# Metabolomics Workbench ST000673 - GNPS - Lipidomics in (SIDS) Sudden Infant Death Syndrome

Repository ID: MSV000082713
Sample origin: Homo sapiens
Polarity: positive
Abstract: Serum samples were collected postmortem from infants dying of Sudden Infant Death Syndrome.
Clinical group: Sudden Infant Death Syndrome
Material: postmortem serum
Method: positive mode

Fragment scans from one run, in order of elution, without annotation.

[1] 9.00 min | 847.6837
    184.073,13%
    759.571,3%
    760.583,100%
    765.595,2%
    788.578,4%
    789.616,7%
    829.680,2%
    847.691,27%

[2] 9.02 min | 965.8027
    184.073,17%
    685.557,2%
    878.697,100%
    965.797,89%

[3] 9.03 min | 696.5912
    293.209,9%
    311.222,9%
    328.320,6%
    369.350,78%
    370.348,8%
    439.383,15%
    479.399,6%
    579.525,7%
    581.541,69%
    660.661,6%
    661.612,7%
    678.673,59%
    679.422,7%
    696.599,100%

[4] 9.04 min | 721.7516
    59.064,8%
    88.114,32%
    184.069,19%
    397.278,9%
    451.219,16%
    465.450,14%
    521.516,14%
    580.537,39%
    604.646,9%
    606.548,19%
    617.172,7%
    622.649,11%
    634.653,19%
    721.749,100%

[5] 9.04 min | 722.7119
    59.064,6%
    88.115,2%
    369.354,2%
    423.346,4%
    425.358,4%
    439.380,4%
    505.419,6%
    519.442,3%
    561.499,2%
    575.494,2%
    603.529,2%
    607.561,6%
    704.690,16%
    722.710,100%

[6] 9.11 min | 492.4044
    60.085,3%
    88.113,3%
    101.114,2%
    102.129,100%
    251.046,2%
    307.104,3%
    363.173,13%
    419.233,9%
    432.833,4%
    441.850,3%
    475.295,17%
    492.404,50%

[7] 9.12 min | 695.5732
    369.347,5%
    580.537,100%
    678.507,3%

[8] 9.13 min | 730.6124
    88.113,3%
    147.116,2%
    149.131,2%
    161.134,3%
    184.071,6%
    233.229,3%
    287.270,3%
    327.234,3%
    339.291,3%
    367.336,8%
    369.352,100%
    695.576,19%
    712.609,2%
    730.602,52%

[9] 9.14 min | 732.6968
    88.113,12%
    133.086,1%
    184.073,9%
    369.351,2%
    370.359,3%
    371.356,3%
    411.388,2%
    547.334,6%
    674.619,1%
    697.618,1%
    715.519,1%
    715.601,1%
    715.619,1%
    732.697,100%

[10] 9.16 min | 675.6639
    360.351,32%
    640.626,100%
    658.638,4%
    675.663,10%

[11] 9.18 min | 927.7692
    59.067,2%
    537.402,9%
    680.591,2%
    680.628,4%
    681.617,1%
    741.601,17%
    744.638,13%
    809.644,2%
    840.675,2%
    854.704,5%
    867.594,17%
    868.634,38%
    910.719,11%
    927.773,100%

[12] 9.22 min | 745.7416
    88.076,6%
    88.113,61%
    184.073,2%
    745.736,100%

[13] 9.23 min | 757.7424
    83.087,2%
    100.113,30%
    184.072,1%
    337.241,6%
    338.245,5%
    398.295,1%
    417.315,1%
    696.590,1%
    697.587,15%
    757.742,100%

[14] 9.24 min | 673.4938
    283.154,2%
    358.322,5%
    358.342,15%
    638.614,100%
    640.645,4%
    656.635,7%

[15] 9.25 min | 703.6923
    125.001,2%
    184.073,51%
    343.255,2%
    591.495,2%
    640.632,5%
    685.557,1%
    703.699,100%

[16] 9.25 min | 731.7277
    74.098,38%
    102.131,1%
    165.101,2%
    184.073,21%
    236.238,3%
    311.296,2%
    369.353,2%
    370.361,3%
    619.511,2%
    647.542,2%
    713.603,1%
    713.688,3%
    714.629,2%
    731.725,100%

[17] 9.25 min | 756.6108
    100.114,1%
    184.074,1%
    337.244,11%
    397.291,1%
    416.313,1%
    551.499,1%
    573.477,1%
    636.548,1%
    696.585,23%
    697.460,2%
    721.645,1%
    738.621,1%
    739.600,1%
    756.606,100%

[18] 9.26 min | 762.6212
    184.074,12%
    463.379,79%
    465.395,91%
    467.410,44%
    491.408,11%
    517.426,44%
    519.440,7%
    545.457,48%
    547.471,6%
    573.489,12%
    601.519,100%
    680.621,37%
    727.619,6%
    745.630,23%

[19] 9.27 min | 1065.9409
    149.024,13%
    167.034,4%
    279.159,9%
    308.292,3%
    310.312,4%
    360.351,8%
    391.283,100%
    640.625,82%
    641.585,4%
    658.629,5%
    675.665,23%
    680.624,3%
    1048.845,10%
    1065.939,34%

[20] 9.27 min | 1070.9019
    325.195,2%
    413.267,94%
    607.400,2%
    663.448,9%
    679.642,2%
    680.476,3%
    680.621,100%
    766.585,5%
    790.563,2%
    790.584,4%
    1053.735,2%
    1053.783,4%
    1070.894,73%

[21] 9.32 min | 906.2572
    184.073,18%
    221.084,3%
    281.051,3%
    341.018,5%
    355.070,11%
    429.089,16%
    503.105,1%
    906.256,100%

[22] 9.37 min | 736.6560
    74.099,6%
    184.073,1%
    431.278,2%
    437.369,1%
    439.377,8%
    463.379,5%
    495.436,3%
    519.438,14%
    551.506,3%
    577.518,8%
    701.576,9%
    701.652,1%
    719.585,3%
    736.650,100%

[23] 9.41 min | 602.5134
    88.113,28%
    133.087,1%
    149.094,1%
    165.088,2%
    319.226,12%
    416.258,1%
    417.258,4%
    431.394,2%
    585.445,1%
    585.526,22%
    602.517,100%

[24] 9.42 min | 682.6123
    255.211,2%
    263.239,2%
    296.231,3%
    297.244,4%
    367.336,93%
    369.352,19%
    370.356,6%
    371.360,4%
    385.346,14%
    609.402,2%
    647.575,12%
    665.458,9%
    665.580,13%
    682.619,100%

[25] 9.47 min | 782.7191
    88.113,23%
    184.073,80%
    551.505,4%
    599.499,12%
    723.490,18%
    747.625,5%
    765.696,15%
    782.717,100%

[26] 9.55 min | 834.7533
    88.077,1%
    88.113,28%
    184.073,5%
    521.453,1%
    523.470,2%
    549.487,1%
    561.448,1%
    575.501,7%
    577.518,3%
    603.535,4%
    761.578,1%
    775.520,1%
    775.568,1%
    834.748,100%

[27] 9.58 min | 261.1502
    88.115,36%
    98.975,100%
    99.982,24%
    140.002,17%
    141.006,29%
    158.998,44%
    159.033,9%
    159.999,30%
    160.038,21%
    201.031,29%
    226.093,12%
    226.115,9%
    243.149,10%
    244.138,10%

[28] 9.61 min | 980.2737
    221.082,4%
    281.050,8%
    291.230,4%
    341.015,3%
    355.067,5%
    415.038,3%
    429.085,11%
    503.107,8%
    655.494,7%
    821.664,4%
    822.665,3%
    895.674,2%
    963.731,60%
    980.276,100%

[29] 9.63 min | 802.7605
    184.073,31%
    185.077,4%
    264.270,14%
    313.278,3%
    481.425,11%
    495.442,13%
    502.496,15%
    522.527,10%
    529.418,6%
    545.456,3%
    585.495,4%
    784.754,100%
    785.662,6%
    802.759,45%

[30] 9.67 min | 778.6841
    221.046,3%
    473.329,6%
    479.409,5%
    481.422,24%
    495.440,3%
    505.425,7%
    507.443,5%
    519.439,17%
    521.454,6%
    533.457,4%
    561.486,22%
    743.619,21%
    761.627,4%
    778.688,100%

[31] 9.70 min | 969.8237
    184.073,11%
    622.485,1%
    623.499,3%
    624.503,2%
    648.505,2%
    648.562,1%
    650.520,1%
    685.570,2%
    713.590,2%
    847.667,1%
    882.727,6%
    887.648,1%
    952.738,2%
    969.827,100%

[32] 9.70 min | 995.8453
    184.073,10%
    429.371,7%
    430.373,6%
    446.376,1%
    648.497,1%
    649.502,3%
    650.512,3%
    711.584,1%
    713.580,1%
    848.684,1%
    908.739,1%
    935.624,1%
    978.760,1%
    995.843,100%

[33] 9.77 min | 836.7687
    88.113,38%
    577.519,11%
    605.548,1%
    777.595,1%
    836.764,100%

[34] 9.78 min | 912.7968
    88.113,16%
    575.505,2%
    577.519,2%
    591.501,1%
    599.510,1%
    601.520,17%
    603.532,7%
    613.481,1%
    625.527,2%
    811.606,1%
    877.730,1%
    895.732,5%
    912.789,100%

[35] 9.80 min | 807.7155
    59.063,7%
    88.113,1%
    184.071,17%
    185.075,3%
    534.445,1%
    601.502,1%
    624.485,1%
    720.584,4%
    748.504,1%
    748.560,4%
    772.796,1%
    789.774,1%
    797.665,5%
    807.712,100%

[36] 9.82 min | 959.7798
    59.063,4%
    577.516,2%
    797.668,3%
    798.655,3%
    858.730,3%
    872.701,10%
    874.690,9%
    899.618,4%
    899.670,37%
    900.646,2%
    900.678,2%
    901.717,4%
    901.738,2%
    959.773,100%

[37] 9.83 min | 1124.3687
    88.114,41%
    184.070,8%
    623.495,21%
    647.512,11%
    797.686,4%
    824.648,16%
    824.693,16%
    968.770,17%
    1124.352,100%

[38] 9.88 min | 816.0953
    124.999,3%
    184.073,100%
    185.079,3%
    631.564,2%
    758.564,6%

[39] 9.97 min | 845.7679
    545.456,44%
    546.459,83%
    547.470,36%
    548.474,82%
    549.486,42%
    550.490,100%
    572.474,47%
    574.491,26%
    576.506,29%
    599.502,31%
    600.506,89%
    602.521,59%
    604.537,51%
    828.712,80%

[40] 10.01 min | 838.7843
    88.114,34%
    821.757,3%
    838.781,100%

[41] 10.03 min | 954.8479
    74.100,2%
    100.114,1%
    101.112,1%
    102.129,18%
    207.039,1%
    847.555,1%
    881.714,1%
    937.733,1%
    937.762,1%
    952.713,1%
    952.752,2%
    954.839,100%

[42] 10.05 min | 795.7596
    183.174,2%
    265.252,3%
    494.429,3%
    495.439,68%
    496.442,91%
    521.454,65%
    522.457,96%
    524.474,5%
    549.486,9%
    550.489,21%
    577.516,48%
    578.519,100%
    606.551,3%
    778.694,6%

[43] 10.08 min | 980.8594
    60.083,1%
    100.113,1%
    101.114,1%
    102.129,16%
    291.230,1%
    429.369,2%
    430.381,3%
    445.362,2%
    503.111,1%
    575.485,1%
    826.694,1%
    945.795,2%
    963.733,7%
    980.855,100%

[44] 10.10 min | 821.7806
    519.439,13%
    520.443,23%
    521.456,56%
    522.458,88%
    523.471,64%
    524.474,100%
    547.471,50%
    548.474,95%
    550.490,10%
    575.502,42%
    576.505,92%
    603.533,28%
    604.536,78%
    804.713,9%

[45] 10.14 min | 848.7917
    547.472,25%
    548.475,75%
    549.481,100%
    550.490,90%
    551.495,96%
    573.488,13%
    574.491,45%
    575.495,61%
    576.506,30%
    577.510,35%
    601.518,17%
    602.522,69%
    603.526,97%
    831.732,37%

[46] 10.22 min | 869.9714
    88.113,11%
    184.074,41%
    265.270,11%
    523.474,24%
    548.464,26%
    572.475,12%
    572.575,28%
    602.532,8%
    782.549,74%
    782.573,100%
    811.599,15%
    852.677,40%
    852.776,15%
    852.799,40%

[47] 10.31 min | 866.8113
    59.068,1%
    88.112,18%
    184.075,4%
    623.488,3%
    866.809,100%

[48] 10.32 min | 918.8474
    88.113,46%
    613.889,11%
    614.892,8%
    915.896,1%
    918.841,100%

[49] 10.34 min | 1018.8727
    88.112,11%
    116.141,4%
    552.511,7%
    576.516,4%
    577.509,4%
    745.605,3%
    854.751,3%
    957.741,3%
    958.714,9%
    958.745,11%
    959.741,4%
    1001.706,28%
    1001.857,5%
    1018.865,100%

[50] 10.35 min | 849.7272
    263.237,2%
    548.476,3%
    549.487,14%
    550.490,26%
    551.502,35%
    552.505,63%
    575.501,56%
    576.504,100%
    577.516,5%
    578.520,11%
    603.533,6%
    604.537,14%
    832.745,4%

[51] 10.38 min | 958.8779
    60.083,1%
    100.113,1%
    102.129,40%
    958.874,100%

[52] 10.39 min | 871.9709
    184.074,52%
    369.359,63%
    572.484,13%
    572.551,29%
    572.585,71%
    573.469,39%
    573.494,13%
    574.485,49%
    575.511,33%
    576.503,33%
    597.481,13%
    784.572,97%
    784.604,31%
    854.737,100%

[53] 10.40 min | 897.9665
    576.494,22%
    598.501,38%
    598.584,32%
    599.512,26%
    600.504,49%
    601.514,30%
    603.520,23%
    782.579,24%
    810.590,100%
    810.618,36%
    862.727,38%
    879.732,81%
    880.728,32%
    880.762,23%

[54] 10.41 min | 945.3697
    88.113,100%
    89.117,8%
    611.884,3%
    612.883,3%
    945.375,52%

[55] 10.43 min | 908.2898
    577.505,14%
    599.502,17%
    601.516,29%
    603.530,29%
    603.822,12%
    605.538,17%
    605.845,19%
    607.847,13%
    608.861,13%
    623.492,10%
    627.529,16%
    883.764,20%
    900.797,20%
    908.288,100%

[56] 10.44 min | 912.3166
    264.268,3%
    591.532,14%
    606.848,3%
    607.849,22%
    608.857,30%
    609.865,27%
    610.871,16%
    611.873,12%
    612.885,6%
    613.886,4%
    614.621,4%
    625.521,4%
    894.860,11%
    912.312,100%

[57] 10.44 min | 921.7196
    613.907,1%
    614.892,1%
    614.912,1%
    615.896,4%
    616.899,6%
    632.843,1%
    633.837,1%
    806.548,1%
    834.596,2%
    921.731,100%

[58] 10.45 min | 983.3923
    55.061,2%
    74.097,1%
    88.114,16%
    100.113,13%
    101.113,1%
    504.101,2%
    983.402,100%

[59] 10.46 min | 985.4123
    74.100,1%
    88.113,15%
    89.125,1%
    102.128,19%
    103.088,1%
    103.129,1%
    599.505,1%
    602.517,1%
    890.616,1%
    927.752,1%
    967.828,1%
    985.412,100%

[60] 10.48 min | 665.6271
    147.117,2%
    161.132,3%
    367.336,5%
    368.339,6%
    369.351,71%
    370.355,100%
